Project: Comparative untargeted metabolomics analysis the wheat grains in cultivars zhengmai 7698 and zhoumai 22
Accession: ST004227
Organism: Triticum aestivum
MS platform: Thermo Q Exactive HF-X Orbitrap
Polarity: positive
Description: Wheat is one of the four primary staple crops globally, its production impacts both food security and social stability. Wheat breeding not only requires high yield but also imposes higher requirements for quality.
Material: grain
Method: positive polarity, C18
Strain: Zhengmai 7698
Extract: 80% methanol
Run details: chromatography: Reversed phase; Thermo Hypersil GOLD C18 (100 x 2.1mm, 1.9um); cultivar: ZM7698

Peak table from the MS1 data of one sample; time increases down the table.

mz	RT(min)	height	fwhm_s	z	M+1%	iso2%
855.206	10.64	4.3e6	5	-	-	-
116.986	10.65	2.3e7	3	-	-	-
674.289	10.65	1.2e7	7	1	33	-
772.545	10.65	4.7e6	8	-	-	-
679.518	10.65	3.9e6	2	-	-	-
256.264	10.66	2.0e7	5	1	22	-
685.535	10.66	1.1e7	4	1	39	-
629.510	10.66	8.0e6	10	1	50	-
597.433	10.66	3.9e6	4	-	-	-
519.261	10.67	1.6e7	6	1	31	-
793.668	10.67	1.0e7	5	1	49	-
671.485	10.67	6.6e6	6	1	55	-
376.341	10.68	1.5e7	6	-	-	-
770.569	10.68	1.3e7	14	1	72	-
714.506	10.68	1.2e7	9	1	42	-
497.280	10.68	1.0e7	7	-	-	-
427.290	10.68	9.3e6	6	-	-	-
593.597	10.68	8.4e6	6	1	38	-
750.563	10.68	8.4e6	6	-	-	-
511.255	10.68	5.7e6	8	-	-	-
267.268	10.68	2.5e7	7	1	26	-
665.496	10.68	1.5e7	10	1	44	-
378.289	10.68	1.5e7	6	2	54	-
184.074	10.68	1.2e7	10	-	-	-
517.273	10.68	1.1e7	8	1	32	-
557.444	10.68	1.1e7	4	2	54	-
465.249	10.68	6.5e6	8	-	-	-
377.345	10.68	6.4e6	3	-	-	-
459.239	10.68	6.1e6	5	-	-	-
533.237	10.68	6.0e6	7	-	-	-
745.555	10.68	5.6e6	26	-	-	-
799.567	10.68	5.4e6	21	-	-	-
299.294	10.69	1.5e7	6	-	-	-
395.304	10.69	1.5e7	13	-	-	-
221.628	10.69	1.4e7	8	-	-	-
403.278	10.69	1.1e7	7	-	-	-
668.619	10.69	5.7e6	3	-	-	-
801.577	10.69	5.4e6	6	-	-	-
249.258	10.69	5.1e6	7	-	-	-
664.484	10.69	4.3e6	15	-	-	-
339.290	10.69	4.2e6	14	-	-	-
397.272	10.70	1.8e7	7	1	20	-
532.941	10.70	8.1e6	5	2	95	-
439.318	10.70	7.0e6	7	-	-	-
355.251	10.70	6.7e6	7	-	-	-
381.682	10.70	6.6e6	3	-	-	-
752.571	10.70	6.4e6	6	-	-	-
603.531	10.70	5.3e6	20	-	-	-
589.408	10.70	4.7e6	4	-	-	-
371.317	10.71	1.5e7	11	1	35	-
716.522	10.71	1.2e7	18	-	-	-
128.107	10.71	9.9e6	6	-	-	-
149.133	10.71	9.0e6	8	-	-	-
722.681	10.71	8.0e6	5	1	45	-
109.102	10.71	7.4e6	6	-	-	-
114.092	10.71	7.1e6	6	-	-	-
191.180	10.71	7.1e6	7	-	-	-
718.582	10.71	4.6e6	4	-	-	-
538.520	10.71	4.4e6	8	-	-	-
485.361	10.71	4.2e6	11	-	-	-
167.143	10.71	3.9e6	5	-	-	-
571.219	10.71	3.4e6	5	-	-	-
381.342	10.72	2.2e7	7	-	-	-
629.475	10.72	2.1e7	13	-	-	-
184.170	10.72	2.1e7	7	1	15	-
135.117	10.72	1.2e7	7	-	-	-
142.123	10.72	9.3e6	7	-	-	-
533.381	10.72	9.0e6	5	-	-	-
744.663	10.72	7.5e6	7	1	48	-
292.300	10.72	6.6e6	7	-	-	-
413.342	10.72	5.6e6	14	-	-	-
237.221	10.72	5.3e6	7	-	-	-
195.175	10.72	5.2e6	5	-	-	-
181.159	10.72	4.9e6	5	-	-	-
693.610	10.72	3.9e6	4	-	-	-
125.096	10.72	3.8e6	7	-	-	-
137.132	10.72	3.3e6	5	-	-	-
198.185	10.73	2.6e7	6	1	19	-
170.154	10.73	1.8e7	5	-	-	-
156.138	10.73	1.1e7	7	-	-	-
221.623	10.73	9.7e6	4	-	-	-
268.300	10.73	9.2e6	4	-	-	-
353.787	10.73	8.9e6	7	2	48	-
685.465	10.73	8.5e6	9	1	61	-
177.164	10.73	7.2e6	4	-	-	-
219.211	10.73	5.9e6	7	-	-	-
205.195	10.73	5.3e6	7	-	-	-
139.112	10.73	4.9e6	4	-	-	-
223.206	10.73	4.8e6	8	-	-	-
209.190	10.73	4.8e6	6	-	-	-
591.581	10.73	4.6e6	10	-	-	-
233.227	10.73	4.0e6	7	-	-	-
281.173	10.73	3.3e6	14	-	-	-
121.101	10.74	9.4e6	5	-	-	-
163.148	10.74	8.3e6	6	-	-	-
424.897	10.74	7.1e6	26	-	-	-
409.161	10.74	6.8e6	27	-	-	-
556.530	10.74	5.9e6	9	-	-	-
177.055	10.74	5.1e6	16	-	-	-
508.438	10.74	5.1e6	5	-	-	-
123.117	10.74	5.0e6	7	-	-	-
298.311	10.74	4.6e6	8	-	-	-
251.237	10.74	4.6e6	5	-	-	-
153.127	10.74	4.3e6	5	-	-	-
213.204	10.74	3.8e6	7	-	-	-
348.266	10.75	1.3e7	11	-	-	-
395.265	10.75	9.4e6	9	-	-	-
702.601	10.75	7.8e6	9	1	51	-
410.236	10.75	6.9e6	9	-	-	-
241.236	10.75	6.8e6	5	-	-	-
437.192	10.75	6.1e6	19	-	-	-
111.081	10.75	4.1e6	6	-	-	-
310.356	10.76	1.2e7	7	-	-	-
462.251	10.76	5.1e6	8	-	-	-
535.396	10.76	8.8e6	5	-	-	-
301.075	10.76	5.1e6	13	-	-	-
330.684	10.76	4.2e6	5	-	-	-
531.386	10.76	3.3e6	39	-	-	-
347.291	10.77	2.0e7	5	1	19	-
717.525	10.77	5.5e6	20	-	-	-
573.373	10.77	4.3e6	6	-	-	-
815.528	10.78	1.7e7	9	1	56	-
846.643	10.78	4.1e6	10	-	-	-
333.251	10.78	3.4e6	3	-	-	-
550.387	10.79	1.7e7	7	1	52	12
736.608	10.79	1.6e7	12	1	58	-
468.267	10.79	5.4e6	8	-	-	-
828.473	10.79	4.6e6	11	1	51	-
572.369	10.80	1.2e7	7	-	-	-
730.352	10.80	6.5e6	9	-	-	-
902.816	10.80	4.4e6	9	1	69	-
813.512	10.80	3.9e6	6	-	-	-
518.321	10.80	3.6e6	14	-	-	-
565.566	10.80	3.3e6	9	-	-	-
659.449	10.81	1.3e7	13	1	38	-
481.386	10.81	7.7e6	5	1	39	-
356.910	10.81	4.6e6	37	-	-	-
626.384	10.81	4.3e6	8	-	-	-
835.554	10.81	3.8e6	7	-	-	-
597.433	10.81	3.2e6	5	-	-	-
333.277	10.82	1.7e7	6	-	-	-
332.241	10.82	6.7e6	5	-	-	-
310.264	10.82	4.0e6	5	-	-	-
956.666	10.82	3.7e6	5	-	-	-
485.360	10.84	9.7e6	12	1	37	-
625.382	10.84	8.7e6	6	-	-	-
495.299	10.85	2.2e7	5	1	33	-
315.227	10.85	5.4e6	4	-	-	-
977.581	10.85	5.4e6	6	1	53	-
616.578	10.85	3.3e6	14	-	-	-
661.464	10.86	2.6e7	9	1	46	-
760.486	10.86	2.6e7	14	1	46	-
413.305	10.86	1.3e7	5	1	26	-
994.739	10.86	1.0e7	9	1	65	-
449.302	10.86	7.6e6	8	1	38	-
805.451	10.86	6.5e6	6	1	50	-
473.317	10.86	5.1e6	5	1	37	-
451.355	10.86	3.8e6	8	-	-	-
683.484	10.87	7.9e6	10	1	39	-
353.243	10.87	5.2e6	3	-	-	-
617.475	10.88	9.4e6	6	1	48	-
407.313	10.89	1.0e7	5	1	25	-
435.323	10.89	9.0e6	9	1	27	-
463.355	10.89	4.7e6	5	-	-	-
833.538	10.89	3.7e6	9	-	-	-
441.373	10.89	3.4e6	6	-	-	-
752.602	10.89	3.3e6	12	-	-	-
631.468	10.90	2.5e7	8	1	42	16
657.506	10.90	1.5e7	9	1	44	-
643.454	10.90	1.5e7	8	1	40	-
647.165	10.90	1.3e7	5	1	57	50
693.454	10.90	7.5e6	4	1	37	-
451.318	10.90	7.4e6	5	1	33	-
317.245	10.90	7.4e6	4	-	-	-
608.421	10.90	5.2e6	6	1	36	-
876.570	10.90	4.4e6	28	1	52	-
411.362	10.90	3.8e6	12	-	-	-
1087.647	10.90	3.4e6	4	-	-	-
465.371	10.90	3.3e6	9	-	-	-
427.357	10.91	2.6e7	5	1	36	-
792.596	10.91	2.5e7	10	1	47	13
610.540	10.91	2.4e7	8	1	45	9
1208.002	10.91	1.3e7	6	1	83	42
503.443	10.91	9.4e6	9	1	41	-
830.554	10.91	5.1e6	21	-	-	-
481.366	10.91	3.7e6	5	-	-	-
409.329	10.91	3.3e6	5	-	-	-
498.901	10.92	1.2e7	36	-	-	-
566.888	10.92	1.0e7	33	-	-	-
691.510	10.92	4.5e6	8	1	46	-
399.308	10.92	3.6e6	39	-	-	-
861.511	10.93	9.3e6	6	1	48	-
501.355	10.93	6.6e6	5	1	35	-
770.850	10.93	5.8e6	35	-	-	-
671.485	10.94	2.5e7	5	1	45	-
430.914	10.94	2.4e7	40	1	8	-
221.629	10.94	4.4e6	8	-	-	-
819.536	10.94	4.2e6	8	1	69	-
158.964	10.95	2.3e7	36	-	-	-
494.566	10.95	1.3e7	5	1	38	-
702.863	10.95	8.7e6	30	-	-	-
669.469	10.95	7.7e6	10	-	-	-
703.453	10.96	2.2e7	6	-	-	-
798.562	10.96	1.4e7	10	1	46	-
495.265	10.96	9.5e6	8	1	30	-
634.876	10.96	9.0e6	33	-	-	-
685.490	10.96	7.4e6	9	1	47	-
670.412	10.96	6.9e6	10	-	-	-
1275.926	10.96	6.5e6	7	1	78	-
949.709	10.96	5.0e6	32	-	-	-
831.559	10.96	3.6e6	20	-	-	-
443.334	10.96	3.6e6	42	-	-	-
951.725	10.97	1.1e7	21	-	-	-
1125.764	10.97	7.3e6	5	1	85	36
423.325	10.97	6.5e6	5	-	-	-
320.292	10.97	5.3e6	4	-	-	-
1466.010	10.97	5.0e6	6	1	76	-
1232.002	10.97	4.2e6	9	1	95	-
921.464	10.97	3.9e6	11	-	-	-
689.448	10.97	3.9e6	9	-	-	-
798.607	10.97	3.8e6	9	-	-	-
1043.744	10.97	3.6e6	10	-	-	-
724.533	10.97	3.2e6	5	-	-	-
358.308	10.98	2.6e7	5	-	-	-
568.427	10.98	1.2e7	5	-	-	-
336.326	10.98	1.1e7	5	1	28	-
298.310	10.98	8.3e6	5	-	-	-
569.432	10.98	7.8e6	5	1	31	-
777.544	10.98	7.5e6	12	-	-	-
1342.928	10.98	6.3e6	7	1	103	54
319.299	10.98	4.0e6	6	-	-	-
1020.754	10.98	3.8e6	4	-	-	-
629.402	10.99	2.5e7	5	1	37	11
753.423	10.99	1.8e7	9	1	46	14
680.480	10.99	9.4e6	9	1	49	-
704.457	10.99	9.1e6	8	1	39	-
1055.744	10.99	7.8e6	10	1	66	35
1325.900	10.99	7.4e6	6	1	88	51
149.761	10.99	5.5e6	6	-	-	-
149.873	10.99	5.2e6	7	-	-	-
389.738	10.99	5.0e6	8	-	-	-
981.698	10.99	3.8e6	27	1	64	-
461.435	10.99	3.8e6	12	-	-	-
670.473	10.99	3.3e6	10	-	-	-
520.340	10.99	3.3e6	23	-	-	-
688.445	11.00	2.5e7	9	-	-	-
359.292	11.00	2.1e7	5	1	22	-
551.328	11.00	1.7e7	9	1	35	-
852.473	11.00	1.2e7	10	1	51	-
551.424	11.00	9.1e6	5	1	40	-
920.461	11.00	7.5e6	9	-	-	-
708.513	11.00	5.9e6	8	1	51	-
702.506	11.00	5.8e6	9	1	64	-
1480.038	11.00	3.4e6	6	1	98	-
671.415	11.00	3.3e6	10	-	-	-
561.487	11.01	5.3e6	7	-	-	-
838.838	11.01	4.7e6	34	-	-	-
778.547	11.01	4.0e6	9	-	-	-
719.463	11.01	3.9e6	7	1	48	-
726.506	11.01	3.7e6	9	-	-	-
988.449	11.01	3.7e6	11	-	-	-
724.489	11.01	3.3e6	8	-	-	-
1402.969	11.01	2.2e7	6	1	83	42
479.313	11.01	4.8e6	5	-	-	-
104.398	11.02	1.9e7	4	-	-	-
733.556	11.02	1.0e7	18	-	-	-
640.585	11.02	5.8e6	6	1	50	-
995.591	11.03	1.1e7	6	1	51	-
864.653	11.03	6.6e6	13	1	60	-
221.625	11.03	4.1e6	14	-	-	-
1309.809	11.03	4.0e6	6	1	104	-
447.287	11.04	1.8e7	7	1	30	-
104.509	11.04	1.1e7	9	-	-	-
104.511	11.04	9.1e6	8	-	-	-
934.645	11.04	8.1e6	9	1	70	22
104.400	11.05	1.6e7	6	-	-	-
593.514	11.05	1.2e7	9	1	41	-
641.440	11.05	5.9e6	11	1	39	-
955.575	11.05	5.6e6	8	1	53	-
647.363	11.06	2.1e7	7	1	52	12
104.398	11.06	1.9e7	9	-	-	-
586.517	11.06	1.6e7	8	1	39	-
601.480	11.06	1.4e7	14	1	43	-
655.467	11.06	1.4e7	8	1	45	-
625.382	11.06	7.6e6	7	1	44	-
832.583	11.06	7.3e6	16	-	-	-
952.729	11.06	6.3e6	19	1	43	-
1007.588	11.06	5.8e6	8	1	59	-
263.237	11.06	5.4e6	31	-	-	-
104.621	11.06	3.5e6	9	-	-	-
645.470	11.07	2.2e7	8	1	45	-
564.535	11.07	7.1e6	8	1	34	-
931.699	11.07	6.0e6	26	1	67	-
947.694	11.07	4.5e6	29	-	-	-
349.310	11.08	1.3e7	5	1	31	-
1256.003	11.08	1.3e7	6	1	83	38
478.287	11.08	5.2e6	9	-	-	-
939.490	11.08	5.0e6	9	1	61	-
1234.015	11.08	3.5e6	13	1	102	-
635.544	11.10	1.1e7	10	1	20	-
666.603	11.10	4.0e6	6	-	-	-
227.955	11.10	3.7e6	33	-	-	-
768.553	11.11	2.4e7	17	-	-	-
362.926	11.11	1.7e7	40	-	-	-
294.939	11.11	9.7e6	36	-	-	-
707.483	11.11	8.9e6	9	1	50	-
805.450	11.11	6.9e6	5	1	57	-
983.713	11.11	3.8e6	27	1	59	-
781.187	11.12	2.2e7	5	1	72	56
646.258	11.12	1.5e7	6	1	28	-
814.558	11.12	9.2e6	8	1	43	29
567.380	11.12	3.8e6	5	-	-	-
752.520	11.13	2.4e7	14	1	48	-
858.518	11.13	1.8e7	31	-	-	-
163.013	11.13	1.3e7	56	-	-	-
947.484	11.13	8.2e6	15	1	48	-
776.232	11.13	6.9e6	5	1	72	56
836.539	11.13	6.9e6	8	1	40	-
790.533	11.13	4.8e6	10	1	55	-
519.438	11.13	4.4e6	9	1	35	-
795.570	11.13	3.9e6	19	-	-	-
679.511	11.13	3.5e6	14	-	-	-
577.518	11.14	1.6e7	12	-	-	-
714.551	11.14	1.1e7	9	1	50	-
346.308	11.14	6.1e6	5	-	-	-
516.478	11.14	6.1e6	6	1	41	-
1015.471	11.14	4.5e6	16	1	67	-
879.741	11.14	3.3e6	14	-	-	-
534.488	11.15	1.2e7	8	1	40	-
769.557	11.15	1.2e7	17	-	-	-
538.592	11.15	5.0e6	6	1	39	-
324.326	11.15	4.2e6	6	-	-	-
435.323	11.16	1.1e7	5	1	36	-
197.079	11.16	6.7e6	50	-	-	-
774.594	11.16	4.9e6	12	-	-	-
185.042	11.16	3.8e6	41	-	-	-
342.116	11.17	9.1e6	56	-	-	-
215.125	11.17	6.5e6	46	-	-	-
578.523	11.17	6.4e6	10	-	-	-
687.480	11.17	6.2e6	8	1	46	-
393.351	11.17	4.6e6	6	-	-	-
881.503	11.17	4.2e6	12	-	-	-
815.526	11.18	7.6e6	6	1	58	-
407.349	11.18	4.5e6	6	-	-	-
373.269	11.18	4.5e6	4	-	-	-
413.340	11.18	3.8e6	5	-	-	-
397.383	11.19	2.4e7	10	1	30	-
590.196	11.19	1.1e7	5	1	30	-
589.482	11.19	3.5e6	11	-	-	-
754.537	11.20	2.4e7	8	1	50	-
1199.772	11.20	1.3e7	7	1	84	-
770.568	11.20	1.2e7	14	1	46	-
956.634	11.20	5.0e6	7	1	72	-
106.843	11.20	5.0e6	7	-	-	-
381.351	11.20	4.9e6	7	-	-	-
106.952	11.20	4.1e6	7	-	-	-
776.518	11.20	3.9e6	10	-	-	-
537.535	11.20	3.6e6	15	-	-	-
298.310	11.21	2.6e7	5	1	23	-
320.292	11.21	1.4e7	5	1	21	-
801.617	11.21	1.3e7	6	1	58	-
106.840	11.21	7.7e6	7	-	-	-
631.489	11.21	7.2e6	12	1	47	-
597.488	11.21	6.9e6	10	1	48	-
702.320	11.22	1.5e7	9	-	-	-
335.258	11.22	1.0e7	9	1	26	-
798.600	11.22	6.1e6	8	1	33	-
941.702	11.22	5.0e6	14	-	-	-
429.373	11.22	3.8e6	8	-	-	-
1194.821	11.22	3.5e6	5	-	-	-
308.295	11.23	1.4e7	8	1	20	-
869.535	11.23	1.2e7	8	-	-	-
469.365	11.23	7.4e6	8	1	37	-
761.555	11.23	5.7e6	5	1	63	-
965.703	11.23	5.1e6	23	-	-	-
968.724	11.23	4.3e6	17	-	-	-
463.451	11.23	3.6e6	6	-	-	-
773.589	11.24	2.2e7	13	-	-	-
823.530	11.24	6.2e6	6	1	47	-
237.079	11.24	4.7e6	21	-	-	-
438.346	11.24	3.7e6	9	-	-	-
339.289	11.25	1.4e7	10	1	28	-
416.365	11.25	8.9e6	6	1	33	-
409.260	11.25	7.3e6	9	2	51	-
790.561	11.25	6.5e6	6	1	41	-
779.567	11.25	5.2e6	7	-	-	-
828.536	11.25	4.5e6	9	1	55	-
718.537	11.25	3.6e6	11	1	57	-
195.065	11.25	3.3e6	5	-	-	-
427.357	11.26	1.3e7	5	-	-	-
441.297	11.26	7.9e6	17	-	-	-
794.566	11.26	6.8e6	19	-	-	-
812.542	11.26	6.2e6	16	1	61	-
703.323	11.26	5.0e6	10	-	-	-
221.623	11.26	4.7e6	19	-	-	-
601.192	11.26	4.4e6	3	-	-	-
882.275	11.26	3.7e6	6	-	-	-
669.179	11.26	3.7e6	6	-	-	-
805.552	11.27	1.6e7	13	-	-	-
397.230	11.27	1.4e7	5	1	20	-
